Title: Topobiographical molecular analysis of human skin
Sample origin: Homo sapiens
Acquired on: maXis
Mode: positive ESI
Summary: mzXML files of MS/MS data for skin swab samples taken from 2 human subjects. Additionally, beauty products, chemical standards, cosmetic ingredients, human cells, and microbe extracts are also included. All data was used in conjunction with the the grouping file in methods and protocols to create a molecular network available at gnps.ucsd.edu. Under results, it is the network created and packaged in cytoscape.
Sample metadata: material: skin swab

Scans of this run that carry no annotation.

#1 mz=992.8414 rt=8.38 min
strong (>30%): 133.089 167.062 238.028 266.142 279.235 341.347 349.168 385.372 435.263 437.286 467.889 497.389 514.364 553.385 597.448 653.496 787.538 949.941

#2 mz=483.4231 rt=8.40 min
strong (>30%): 348.720 474.863 475.361 477.342 477.845 481.370
medium (5-30%): 141.115 144.078 164.921 180.111 191.127 195.145 261.109 340.218 349.239 400.319 476.355 481.276

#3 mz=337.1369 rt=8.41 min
strong (>30%): 111.119 303.305 321.314
medium (5-30%): 109.100 119.089 139.113 142.128 149.129 153.128 163.148 167.176 184.168 198.187 226.215 240.234 268.264 304.311 322.321

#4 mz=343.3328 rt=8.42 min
strong (>30%): 105.034 163.075
medium (5-30%): 106.036 111.076 113.133 117.075 120.086 135.113 147.117 165.078 195.173 201.156 204.187 211.171 243.228 261.116 325.291 326.290

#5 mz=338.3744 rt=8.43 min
strong (>30%): 95.085 125.131 303.305 321.313
medium (5-30%): 111.120 125.095 128.110 135.116 149.131 170.160 177.162 212.202 219.206 223.215 304.306 322.319 323.337 336.132

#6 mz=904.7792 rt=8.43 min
strong (>30%): 117.090 133.085 134.077 135.115 145.109 193.117 233.115 255.113 262.957 269.242 304.079 365.129 456.392 663.433 887.659 888.698 901.632 902.726

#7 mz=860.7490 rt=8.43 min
strong (>30%): 211.133 265.160 283.263 285.167 295.213 385.366 518.277 604.487 667.811 723.451 839.894 843.641 844.646 849.098 857.650 858.656
medium (5-30%): 149.132 171.103

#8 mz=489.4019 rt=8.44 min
strong (>30%): 233.115
medium (5-30%): 129.071 133.107 149.132 176.115 180.108 203.178 221.118 234.115 249.146 253.164 297.280 309.274 315.191 406.858 410.274 471.976 473.368

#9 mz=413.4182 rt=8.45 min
strong (>30%): 133.101 301.140 395.368 396.372 411.361
medium (5-30%): 91.052 119.086 144.091 145.101 147.113 159.117 160.119 161.131 173.135 177.123 178.134 187.148 215.176

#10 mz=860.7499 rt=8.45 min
strong (>30%): 97.070 252.232 310.191 466.370 470.287 695.458 843.635 844.644 857.559
medium (5-30%): 99.039 148.126 177.106 178.110 211.151 273.191 297.308 520.339 638.176

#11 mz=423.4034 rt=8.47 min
strong (>30%): 109.102 121.101 193.157 219.175 327.268 328.271 339.266
medium (5-30%): 119.085 133.098 135.116 149.130 161.134 191.178 201.164 203.179 217.197 259.203 313.253

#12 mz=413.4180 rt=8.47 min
strong (>30%): 105.068 395.366 411.364
medium (5-30%): 91.055 107.085 131.086 157.101 159.118 173.132 177.127 187.147 199.147 201.163 221.224 247.244 261.256 301.140 396.374
